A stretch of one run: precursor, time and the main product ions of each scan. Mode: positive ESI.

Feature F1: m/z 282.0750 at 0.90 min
m/z,Relative intensity
125.0933,0.084
139.9625,0.116
148.0717,0.096
154.0629,0.084
161.0266,0.119
182.0564,0.145
182.9710,0.093
186.9393,0.109
193.9273,0.093
210.0571,0.135
210.0939,0.392
211.0967,0.344
222.9620,0.103
231.9385,0.113
238.0861,1.000
239.0765,0.087
259.9507,0.087
274.9038,0.074

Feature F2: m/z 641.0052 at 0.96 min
m/z,Relative intensity
183.9560,0.200
204.9743,0.192
218.9118,0.261
328.8803,0.200
353.0086,0.185
373.9453,0.192
390.8078,0.192
396.9447,0.154
415.9739,0.161
455.7330,0.161
479.9764,0.177
510.7133,0.231
533.9272,0.177
538.0797,0.315
582.0132,0.292
602.0273,1.000
629.0981,0.169
641.0023,0.854

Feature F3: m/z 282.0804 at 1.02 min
m/z,Relative intensity
81.0670,0.046
109.0984,0.037
142.1631,0.042
181.1028,0.060
182.0591,0.185
183.0612,0.052
210.0525,0.232
210.0907,0.197
211.0623,0.106
211.0976,0.042
212.1010,0.033
231.1385,0.044
236.0566,0.033
238.0851,0.647
239.0873,0.231
258.0437,0.042
267.1405,0.039
282.0775,1.000

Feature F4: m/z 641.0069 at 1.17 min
m/z,Relative intensity
222.9383,0.148
243.8953,0.099
243.9269,0.191
274.9252,0.173
304.9423,0.167
418.0569,0.154
424.8777,0.136
481.9417,0.136
515.1440,0.130
517.9917,0.278
520.8521,0.161
564.9603,0.099
584.8860,0.117
596.9553,0.179
602.0465,0.167
617.9736,0.161
621.9993,0.191
641.0070,1.000

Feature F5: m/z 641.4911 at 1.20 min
m/z,Relative intensity
200.9287,0.674
224.8198,0.551
270.0049,0.428
272.9386,0.469
290.3235,0.632
296.8751,0.428
393.9744,0.490
406.0834,0.530
422.0558,0.408
473.1160,0.388
485.7092,0.388
519.0283,0.388
540.0143,0.714
572.6851,0.388
576.8198,0.510
580.1075,0.388
582.0129,0.938
602.0135,1.000

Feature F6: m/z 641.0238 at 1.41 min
m/z,Relative intensity
238.1511,0.437
325.8240,0.437
392.8414,0.437
431.2751,0.604
455.9905,0.625
471.8101,0.500
482.8358,0.542
501.7612,0.604
512.7995,0.396
516.6960,0.562
518.0077,0.396
539.9761,0.542
541.0198,0.666
558.0123,0.479
601.8284,0.833
602.0134,1.000
624.7354,0.396
634.9053,0.396

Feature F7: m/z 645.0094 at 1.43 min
m/z,Relative intensity
212.9723,0.090
254.9291,0.161
321.0145,0.139
336.9307,0.143
379.7884,0.072
389.1130,0.117
438.8512,0.103
442.7639,0.099
447.7511,0.188
526.9721,0.233
597.9467,0.143
608.9241,0.108
642.4370,0.121
645.0128,1.000

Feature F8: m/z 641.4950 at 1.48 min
m/z,Relative intensity
309.3253,0.500
314.2099,0.750
331.2075,0.477
334.7894,0.568
341.7538,0.659
345.3712,0.432
368.8914,0.773
373.9610,0.568
418.9612,0.455
450.8788,0.455
482.7245,0.432
519.9987,0.455
535.9171,0.523
569.7524,0.477
579.9341,0.409
602.0327,1.000
608.4723,0.500
641.4952,0.545

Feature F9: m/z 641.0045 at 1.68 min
m/z,Relative intensity
204.9704,0.281
227.9258,0.422
254.9164,0.344
277.1702,0.375
277.8923,0.375
305.9177,0.469
335.2043,0.391
336.9921,0.438
384.7814,0.391
391.9382,0.391
404.7326,0.422
459.1841,0.375
468.7762,0.281
488.8432,0.484
594.7638,0.422
602.0219,0.672
603.0197,0.297
641.0098,1.000

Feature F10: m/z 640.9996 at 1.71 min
m/z,Relative intensity
135.1216,0.384
167.0135,0.384
185.9536,0.370
265.0853,0.247
265.9358,0.260
276.9815,0.329
362.7838,0.329
383.8338,0.247
402.1453,0.274
502.0055,0.370
517.9896,0.384
518.0387,0.562
571.8099,0.274
580.9568,0.233
602.0226,0.904
614.6403,0.315
640.9991,1.000

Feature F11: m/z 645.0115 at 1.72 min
m/z,Relative intensity
267.0881,0.226
374.2033,0.290
413.9781,0.290
431.8029,0.258
461.9194,0.344
493.8805,0.194
505.1239,0.183
568.0320,0.194
572.8018,0.226
640.9944,0.183
645.0088,1.000

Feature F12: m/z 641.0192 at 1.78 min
m/z,Relative intensity
212.0942,0.547
232.9760,0.490
252.9296,0.358
290.0016,0.358
336.9541,0.604
350.0832,0.472
357.3316,0.981
456.0060,0.472
517.9775,0.509
520.0078,0.962
539.9731,0.509
541.9992,0.377
593.5283,0.302
599.9528,0.472
602.0262,1.000
616.4576,0.396
641.0229,0.396

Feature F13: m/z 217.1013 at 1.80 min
m/z,Relative intensity
105.0710,0.743
124.8964,0.629
169.0293,0.886
174.9666,1.000
193.9190,0.657
194.9257,0.457
210.9603,0.943
212.9532,0.514

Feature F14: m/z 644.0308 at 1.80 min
m/z,Relative intensity
184.9701,0.269
247.9036,0.247
263.9538,0.366
313.0248,0.247
389.7550,0.247
459.9519,0.280
478.0114,0.323
501.9773,0.247
523.9952,0.215
545.8386,0.312
582.0243,0.312
590.6820,0.237
602.0231,0.452
604.0405,0.280
622.0436,0.323
641.0164,1.000
641.5093,0.656
641.9970,0.355

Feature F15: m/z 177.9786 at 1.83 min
m/z,Relative intensity
84.9567,0.222
101.0017,0.222
119.0478,1.000
128.9509,0.247
134.9439,0.383
149.0125,0.247
154.9436,0.284

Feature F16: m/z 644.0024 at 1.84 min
m/z,Relative intensity
84.9602,0.146
229.0081,0.169
243.9401,0.185
254.9230,0.169
356.9241,0.146
357.0985,0.140
358.9546,0.152
442.8763,0.174
453.9151,0.146
510.9218,0.135
569.6984,0.174
583.0317,0.185
603.0314,0.191
603.2006,0.185
606.9913,0.152
639.9585,0.157
640.4670,0.140
641.0084,1.000

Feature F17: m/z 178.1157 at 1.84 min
m/z,Relative intensity
119.0485,1.000
136.9361,0.622
149.9913,0.527
155.9705,0.311
166.9810,0.311

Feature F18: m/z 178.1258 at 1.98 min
m/z,Relative intensity
91.0546,0.179
118.8817,0.043
119.0472,0.223
153.9424,0.043
155.9624,0.057
159.9573,0.060
165.0558,0.062
167.0228,0.049
178.1223,1.000

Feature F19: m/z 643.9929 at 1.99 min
m/z,Relative intensity
212.9629,0.627
229.9349,0.373
248.9090,0.441
265.9234,0.356
275.9410,0.390
383.0342,0.457
415.7577,0.390
426.9772,0.441
437.1678,0.407
475.9932,0.491
483.7615,0.491
500.7751,0.475
542.0141,0.407
589.8178,0.508
602.0192,0.915
603.0228,0.407
640.9971,1.000
642.0035,0.932

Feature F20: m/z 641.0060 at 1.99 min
m/z,Relative intensity
179.9974,0.359
206.9684,0.281
232.9879,0.375
246.9543,0.484
301.0313,0.375
386.1131,0.453
386.7929,0.344
418.8965,0.344
438.7849,0.422
449.9992,0.281
458.7690,0.375
484.7558,0.297
499.7465,0.312
519.0150,0.281
582.0233,0.375
602.0175,1.000
603.0417,0.281
637.9662,0.391

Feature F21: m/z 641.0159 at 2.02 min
m/z,Relative intensity
83.9987,0.360
130.9390,0.267
228.9720,0.480
290.8841,0.360
318.9041,0.520
327.2688,0.280
393.9706,0.293
395.8795,0.347
399.1963,0.400
427.6992,0.360
435.9452,0.333
465.9940,0.307
476.9701,0.320
501.5778,0.586
512.1317,0.320
518.0104,0.280
602.0232,0.400
641.0065,1.000

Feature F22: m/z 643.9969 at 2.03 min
m/z,Relative intensity
141.0903,0.279
185.9518,0.291
264.8590,0.314
309.9459,0.349
334.9479,0.279
349.0384,0.302
417.0291,0.291
443.9221,0.453
477.9828,0.279
533.1127,0.279
577.9136,0.268
582.0259,0.605
591.2454,0.279
602.0220,0.593
635.9930,0.268
637.9635,0.360
640.9958,1.000
641.4966,0.593

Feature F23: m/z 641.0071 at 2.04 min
m/z,Relative intensity
123.9922,0.286
258.8864,0.316
291.9751,0.439
369.8438,0.286
383.0103,0.265
393.9742,0.245
518.0032,0.551
528.6962,0.326
545.9680,0.245
547.0635,0.235
558.7888,0.357
561.9965,0.224
563.0352,0.224
602.0345,0.571
603.2844,0.224
612.7352,0.255
612.9698,0.224
640.9986,1.000

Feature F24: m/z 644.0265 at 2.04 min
m/z,Relative intensity
107.8925,0.474
267.0010,0.395
312.0137,0.316
319.9892,0.369
329.1577,0.395
347.6807,0.342
362.9540,0.395
390.1815,0.487
432.8701,0.355
454.8366,0.329
477.9883,0.329
563.8241,0.395
585.0851,0.421
590.9027,0.421
601.9632,0.421
602.0150,1.000
640.9984,0.816
641.0961,0.448

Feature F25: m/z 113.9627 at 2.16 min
m/z,Relative intensity
100.9438,0.065
108.9584,0.093
113.9633,1.000

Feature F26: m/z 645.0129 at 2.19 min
m/z,Relative intensity
96.0057,0.293
331.0302,0.151
354.8288,0.189
359.2422,0.189
397.2314,0.189
409.9664,0.208
416.9940,0.160
423.8350,0.160
453.1262,0.208
499.0061,0.198
505.8185,0.189
526.8014,0.179
587.1175,0.189
603.0273,0.226
624.0756,0.179
632.7932,0.160
641.5226,0.359
645.0212,1.000

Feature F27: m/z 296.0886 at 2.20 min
m/z,Relative intensity
87.0397,0.368
99.0426,0.447
100.0035,0.421
123.1212,0.289
145.0191,0.316
156.0432,0.303
180.0807,0.408
192.9438,0.381
193.0624,0.329
236.0768,1.000
240.0627,0.447
241.0415,0.421
261.1667,0.381
263.2552,0.487
264.9736,0.381
269.1735,0.487
273.0251,0.316
294.2122,0.355

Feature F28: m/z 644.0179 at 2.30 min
m/z,Relative intensity
169.9546,0.052
207.9592,0.072
227.1073,0.054
246.9238,0.050
258.9791,0.061
293.0808,0.048
313.9455,0.054
366.7773,0.059
489.9326,0.052
498.8498,0.046
543.9298,0.061
593.0101,0.078
600.9877,0.054
602.0050,0.122
602.0312,0.105
641.0277,0.059
641.5142,0.118
644.0146,1.000

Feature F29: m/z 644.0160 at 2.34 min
m/z,Relative intensity
115.9619,0.406
193.8349,0.323
246.9252,0.250
290.9218,0.250
292.9318,0.250
363.7647,0.229
439.7706,0.229
455.9828,0.260
464.6948,0.271
472.9889,0.333
568.9929,0.229
576.2133,0.302
577.9777,0.302
602.0311,0.760
606.2103,0.219
637.9531,0.292
639.7855,0.344
640.9954,1.000

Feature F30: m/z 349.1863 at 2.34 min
m/z,Relative intensity
169.1918,0.055
219.0516,0.092
219.0923,0.072
220.0561,0.069
229.9299,0.086
259.0974,0.118
268.9400,0.069
280.8839,0.052
296.9354,0.066
304.0378,0.072
307.2557,0.103
333.1581,0.089
343.8132,0.066
349.1853,1.000

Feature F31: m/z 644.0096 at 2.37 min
m/z,Relative intensity
185.0165,0.056
194.9765,0.044
286.9144,0.049
322.9401,0.054
328.9408,0.042
351.0743,0.042
374.9419,0.042
413.7846,0.042
414.9831,0.047
555.2645,0.047
575.9587,0.044
582.0476,0.047
583.0200,0.056
600.4047,0.049
602.0228,0.118
641.0027,0.206
641.5135,0.053
644.0135,1.000

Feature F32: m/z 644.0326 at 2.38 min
m/z,Relative intensity
182.9728,0.245
207.9214,0.214
290.9319,0.204
332.9398,0.327
368.9100,0.214
371.9698,0.245
375.8491,0.316
455.9903,0.316
506.8336,0.224
518.0056,0.255
543.8306,0.255
563.9964,0.224
597.1915,0.255
600.7672,0.255
602.0259,0.663
603.0151,0.490
623.0386,0.204
640.9960,1.000

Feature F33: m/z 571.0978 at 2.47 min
m/z,Relative intensity
279.0916,0.057
293.0138,0.151
301.0727,1.000
302.0756,0.127
303.0685,0.035

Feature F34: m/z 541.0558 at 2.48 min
m/z,Relative intensity
92.0491,0.021
116.0272,0.021
156.0110,0.487
157.0136,0.024
158.0093,0.022
271.0314,1.000
272.0327,0.108
273.0284,0.074

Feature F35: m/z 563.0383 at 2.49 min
m/z,Relative intensity
92.0524,0.027
124.0842,0.025
156.0123,0.067
271.0306,0.127
272.0002,0.021
273.0219,0.029
279.0937,0.135
281.0888,0.026
290.0123,0.023
293.0139,1.000
294.0183,0.072
295.0108,0.113
311.0277,0.049
312.0248,0.032
326.9985,0.021
345.0012,0.052
363.0112,0.096

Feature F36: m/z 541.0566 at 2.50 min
m/z,Relative intensity
116.0274,0.029
156.0112,0.519
157.0148,0.046
271.0313,1.000
272.0333,0.115
273.0276,0.089

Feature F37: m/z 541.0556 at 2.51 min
m/z,Relative intensity
92.0491,0.021
116.0277,0.023
156.0114,0.526
157.0130,0.057
271.0316,1.000
272.0333,0.112
273.0289,0.079

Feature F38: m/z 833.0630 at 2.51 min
m/z,Relative intensity
293.0138,1.000
294.0166,0.114
295.0097,0.077
311.0240,0.061
563.0333,0.122
564.0428,0.034
565.0373,0.032

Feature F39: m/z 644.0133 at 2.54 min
m/z,Relative intensity
271.9325,0.048
276.8505,0.066
317.8797,0.052
344.9978,0.052
376.9346,0.056
381.4377,0.052
385.8401,0.054
414.9631,0.054
429.9143,0.056
488.9167,0.050
503.9673,0.050
589.0058,0.064
599.4496,0.062
602.0168,0.048
640.1747,0.048
640.9988,0.299
642.0127,0.048
644.0070,1.000

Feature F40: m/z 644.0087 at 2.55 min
m/z,Relative intensity
135.0016,0.083
246.9188,0.083
254.9266,0.058
267.9383,0.072
295.2022,0.080
330.0085,0.088
331.9559,0.080
421.0276,0.064
487.0628,0.083
507.7442,0.061
537.9971,0.061
583.0309,0.069
622.0248,0.066
627.7689,0.061
640.0081,0.075
641.4241,0.099
641.5075,0.141
644.0105,1.000

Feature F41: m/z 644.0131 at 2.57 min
m/z,Relative intensity
229.9335,0.091
231.1182,0.094
252.9111,0.104
261.0126,0.111
303.9131,0.094
309.9906,0.163
314.0040,0.081
439.9862,0.091
486.9800,0.107
493.9919,0.101
602.0036,0.244
608.9335,0.104
619.8270,0.081
622.0483,0.094
641.0046,0.182
641.4793,0.091
641.5176,0.094
644.0100,1.000

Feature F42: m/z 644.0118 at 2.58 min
m/z,Relative intensity
115.0573,0.041
235.9297,0.038
272.9532,0.067
313.2439,0.036
355.0652,0.049
371.9742,0.045
378.2062,0.038
450.4837,0.052
520.0107,0.035
538.1877,0.035
542.0189,0.052
582.0309,0.060
602.0151,0.063
606.1897,0.049
640.9946,0.118
641.4966,0.056
642.0065,0.097
644.0100,1.000

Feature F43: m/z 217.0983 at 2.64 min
m/z,Relative intensity
86.1072,0.516
116.9654,0.339
118.9250,0.274
133.9316,1.000
136.9372,0.452
137.0932,0.290
151.9342,0.693
157.0298,0.419
174.9098,0.403
194.9468,0.452

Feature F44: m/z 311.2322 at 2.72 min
m/z,Relative intensity
107.1050,0.134
182.0583,0.421
185.0881,0.171
194.0570,0.177
195.0720,0.189
210.0556,0.445
210.0915,0.829
211.0947,0.104
212.0760,0.128
222.0524,0.159
222.0782,0.146
223.8907,0.122
238.0840,0.695
239.0819,0.122
241.9731,0.171
244.9196,0.159
282.0754,1.000
283.0809,0.146

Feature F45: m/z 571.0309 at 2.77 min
m/z,Relative intensity
108.0445,0.026
130.0176,0.023
156.0112,0.565
157.0139,0.043
158.0088,0.025
285.0207,1.000
286.0226,0.117
287.0172,0.331
288.0196,0.040

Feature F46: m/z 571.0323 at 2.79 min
m/z,Relative intensity
156.0113,0.530
157.0142,0.027
158.0065,0.021
285.0207,1.000
286.0221,0.134
287.0173,0.347
288.0216,0.021
289.0153,0.024

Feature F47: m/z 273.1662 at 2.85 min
m/z,Relative intensity
107.0697,0.050
123.0788,0.036
139.1060,0.052
142.9442,0.071
161.1281,0.038
172.9453,0.046
173.1330,0.048
226.8939,0.073
231.1131,0.046
232.9650,0.034
273.1688,1.000

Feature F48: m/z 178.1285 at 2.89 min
m/z,Relative intensity
91.0529,0.153
96.9390,0.120
117.0684,0.169
119.0472,1.000
120.0544,0.257
143.9791,0.153
148.9969,0.213
150.0151,0.104
154.9392,0.142
159.9664,0.230
174.9892,0.131

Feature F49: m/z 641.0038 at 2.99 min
m/z,Relative intensity
113.9661,0.464
207.9523,0.362
245.0555,0.725
265.1887,0.493
266.8679,0.319
272.9849,0.333
289.0723,0.594
292.9010,0.319
324.9585,0.319
335.0167,0.391
472.9313,0.348
526.0457,0.377
556.1893,0.406
582.0316,0.362
602.0150,0.913
621.9639,0.362
630.1342,0.377
641.0018,1.000

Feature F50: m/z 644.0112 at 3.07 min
m/z,Relative intensity
131.0028,0.090
247.0866,0.056
263.9479,0.060
313.9518,0.056
333.0699,0.095
344.0483,0.072
394.9695,0.062
409.9450,0.056
490.9193,0.058
508.9589,0.060
553.8846,0.097
598.8421,0.069
602.0268,0.151
617.9679,0.058
619.9904,0.060
641.0128,0.227
642.4953,0.072
644.0095,1.000

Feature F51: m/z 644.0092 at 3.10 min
m/z,Relative intensity
193.0701,0.087
236.9669,0.067
237.9976,0.072
289.1557,0.062
297.9818,0.082
334.7890,0.058
345.8174,0.058
370.2010,0.077
447.1512,0.055
454.9944,0.067
510.8690,0.058
554.2056,0.058
562.0104,0.055
602.0157,0.077
602.2407,0.082
603.0502,0.077
641.0095,0.151
644.0099,1.000

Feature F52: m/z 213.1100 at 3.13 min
m/z,Relative intensity
84.9599,0.069
89.0617,0.123
107.0859,0.056
109.0658,0.102
125.9898,0.102
131.9288,0.041
143.9960,0.056
149.9428,0.074
153.1299,0.061
162.0029,0.059
184.9334,0.049
195.1168,0.061
196.1295,0.087
201.0110,0.046
206.9827,0.043
213.1091,1.000

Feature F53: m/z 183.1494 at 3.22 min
m/z,Relative intensity
85.0647,0.080
97.9382,0.051
97.9685,0.262
109.0648,0.075
113.9621,0.231
118.9428,0.059
119.0840,0.057
125.9594,0.075
141.9578,0.134
143.9740,0.054
154.9700,0.093
155.9742,0.080
156.1355,1.000
159.9679,0.512
160.9721,0.075
161.9754,0.064
165.1336,0.108
183.1461,0.614

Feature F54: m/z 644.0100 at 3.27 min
m/z,Relative intensity
99.9864,0.049
158.9045,0.047
208.8381,0.051
231.1010,0.049
241.9491,0.051
267.0674,0.043
346.9911,0.061
370.9176,0.051
477.9900,0.049
535.3661,0.067
542.0050,0.049
582.0435,0.045
602.0161,0.053
605.1221,0.047
610.0157,0.047
620.0891,0.051
641.0132,0.152
644.0122,1.000

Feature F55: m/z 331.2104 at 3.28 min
m/z,Relative intensity
111.0789,0.027
190.9877,0.038
222.9084,0.037
227.2040,0.027
243.0639,0.027
266.9117,0.025
284.8853,0.037
285.0228,0.028
306.8293,0.022
313.0384,0.043
324.9583,0.037
325.9901,0.031
327.1542,0.021
329.2001,0.107
331.2055,1.000

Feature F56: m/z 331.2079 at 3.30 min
m/z,Relative intensity
102.0537,0.022
209.1551,0.018
210.9075,0.023
217.0809,0.026
225.9389,0.016
233.9219,0.021
264.8669,0.023
299.2699,0.030
314.0229,0.019
314.0928,0.013
321.9240,0.020
324.8725,0.019
326.8574,0.014
327.1176,0.024
329.1379,0.013
329.1969,0.103
331.2111,1.000

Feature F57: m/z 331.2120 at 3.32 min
m/z,Relative intensity
103.9821,0.026
107.0854,0.025
127.0783,0.033
153.1248,0.021
156.1239,0.031
181.1010,0.025
203.0777,0.038
209.0128,0.030
210.9508,0.017
223.1200,0.024
226.8919,0.026
242.0680,0.023
312.0099,0.020
329.1959,0.138
331.2093,1.000

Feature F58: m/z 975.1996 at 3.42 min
m/z,Relative intensity
156.0755,0.021
333.0642,0.175
355.0441,1.000
356.0457,0.115
357.0402,0.100
662.0887,0.023
663.1032,0.024
665.1257,0.110

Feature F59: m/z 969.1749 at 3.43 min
m/z,Relative intensity
311.0796,0.154
312.0781,0.059
333.0642,0.136
349.0276,0.046
355.0462,0.408
356.0467,0.048
367.0389,0.230
370.0365,0.049
385.0478,0.680
386.0491,0.055
387.0407,0.046
403.0625,0.069
659.1012,1.000
659.6031,0.044
660.0992,0.241
661.0959,0.072
662.0870,0.050
681.0871,0.089

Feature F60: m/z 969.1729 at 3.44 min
m/z,Relative intensity
311.0818,0.175
333.0616,0.156
334.0117,0.075
334.0706,0.049
349.0312,0.093
355.0427,0.466
356.0589,0.059
367.0388,0.210
385.0483,0.553
386.0577,0.098
387.0456,0.080
389.0463,0.063
513.0731,0.095
659.1003,1.000
660.0940,0.168
660.8058,0.051
661.1081,0.177
662.1052,0.097

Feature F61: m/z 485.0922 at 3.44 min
m/z,Relative intensity
156.0129,0.066
156.0740,0.111
157.0175,0.076
173.0694,0.078
197.0120,0.074
218.0213,0.085
230.0445,0.111
231.9930,0.067
311.0809,0.899
312.0753,0.086
313.0821,0.067
330.0500,0.080
367.0420,0.223
369.0164,0.073
370.0190,0.151
385.0508,1.000
386.0483,0.154
387.0470,0.130

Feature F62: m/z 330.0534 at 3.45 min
m/z,Relative intensity
135.1205,0.263
156.0086,0.188
156.0553,0.156
156.0787,0.452
157.0723,0.194
177.0477,0.167
195.0623,0.210
195.1002,0.145
230.0411,0.145
237.0816,0.183
241.1628,0.247
256.0254,0.177
256.8881,0.247
279.7391,0.177
298.0727,0.220
306.0741,0.145
311.0789,0.543
330.0582,1.000

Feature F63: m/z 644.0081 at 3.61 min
m/z,Relative intensity
274.9489,0.102
322.3563,0.111
355.9284,0.108
415.1849,0.128
466.8524,0.131
504.9800,0.108
530.8627,0.092
533.7939,0.092
580.9189,0.089
589.2100,0.105
595.9907,0.089
602.0333,0.134
614.4202,0.111
618.0522,0.108
641.0020,0.193
641.9254,0.092
642.0067,0.092
644.0096,1.000

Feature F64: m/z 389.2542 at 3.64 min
m/z,Relative intensity
116.9784,0.064
190.1216,0.115
195.1733,0.061
228.8345,0.089
229.9201,0.050
272.1149,0.098
293.9495,0.053
296.1858,0.053
312.0536,0.053
317.3429,0.089
320.8821,0.073
326.9932,0.064
351.0362,0.067
355.1229,0.050
359.2026,0.112
369.7478,0.117
371.2603,0.045
389.2525,1.000

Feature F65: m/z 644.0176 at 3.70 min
m/z,Relative intensity
200.9913,0.088
267.9175,0.079
268.9264,0.073
269.8069,0.097
311.9445,0.088
359.0194,0.131
388.9381,0.082
393.9722,0.094
485.3326,0.103
515.8284,0.094
538.0146,0.119
556.9462,0.100
582.0051,0.070
602.0175,0.137
615.1500,0.088
629.2874,0.073
641.0035,0.079
644.0094,1.000

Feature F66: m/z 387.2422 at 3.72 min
m/z,Relative intensity
121.0993,0.811
129.0499,0.649
211.9044,0.622
247.9277,0.432
257.9051,0.487
283.1002,0.622
284.0878,0.702
305.0504,0.513
310.9403,1.000
353.1889,0.649
368.0046,0.784
381.7885,0.622

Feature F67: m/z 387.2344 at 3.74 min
m/z,Relative intensity
81.0347,0.132
136.0068,0.110
143.0018,0.146
183.1369,0.128
191.0379,0.100
219.8834,0.105
250.9449,0.091
295.1499,0.096
301.8497,0.096
322.0159,0.073
331.0134,0.073
347.2904,0.073
350.9967,0.087
353.0709,0.087
377.0123,0.146
385.1988,0.091
385.2290,0.114
387.2395,1.000

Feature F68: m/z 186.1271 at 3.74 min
m/z,Relative intensity
75.0294,0.155
77.0054,0.155
127.0903,0.054
128.1059,0.110
145.1032,0.284
161.9682,0.056
163.1136,1.000
164.1201,0.079
167.1004,0.048
181.1238,0.161
186.1302,0.149

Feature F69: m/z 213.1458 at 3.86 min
m/z,Relative intensity
74.9773,0.125
93.0672,0.071
113.0578,0.051
132.9344,0.117
133.1007,0.060
143.9948,0.066
149.9425,0.068
155.0129,0.083
172.9516,0.085
181.0751,0.077
193.9324,0.071
195.1221,0.085
213.1451,1.000

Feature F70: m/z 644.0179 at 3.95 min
m/z,Relative intensity
223.1531,0.525
234.9300,0.575
255.1024,0.600
256.1721,1.000
289.0851,0.575
289.9695,0.675
351.9658,0.575
358.7026,0.800
365.0471,0.575
428.3938,0.550
460.9776,0.700
519.9998,0.600
558.0244,0.900
602.0341,0.600
603.0191,0.875
619.2508,0.575
625.1882,0.550
634.6110,0.625

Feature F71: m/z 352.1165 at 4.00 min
m/z,Relative intensity
204.9793,0.092
219.0188,0.122
221.9650,0.092
235.9865,0.067
265.9500,0.067
269.1439,0.058
288.9167,0.069
294.0172,0.081
307.2198,0.081
313.1303,0.067
337.2577,0.064
338.7036,0.133
339.0060,0.103
345.2211,0.064
347.1881,0.067
348.6646,0.108
352.1163,1.000

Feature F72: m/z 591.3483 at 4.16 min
m/z,Relative intensity
117.0692,0.026
178.0782,0.023
191.0870,0.063
217.1013,0.022
218.1125,0.023
219.1126,0.025
233.1338,0.109
254.8149,0.021
278.1906,1.000
279.1937,0.242
280.1971,0.030
528.7491,0.023

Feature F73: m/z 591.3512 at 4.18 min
m/z,Relative intensity
155.0812,0.030
179.0849,0.026
191.0906,0.026
193.0994,0.032
203.0849,0.043
205.1007,0.032
233.1335,0.112
234.1358,0.025
278.1888,1.000
279.1915,0.245
280.1944,0.054

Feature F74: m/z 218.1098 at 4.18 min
m/z,Relative intensity
121.0990,0.158
136.9306,0.087
146.0590,0.142
165.0236,0.197
170.9640,0.131
172.9460,0.131
177.9511,0.142
202.0784,0.333
202.1247,0.104
203.0838,0.661
218.1073,1.000

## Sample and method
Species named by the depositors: Homo sapiens
Acquired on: maXis
Study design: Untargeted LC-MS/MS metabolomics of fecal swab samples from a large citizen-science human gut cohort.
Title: AmericanGut3K dataset
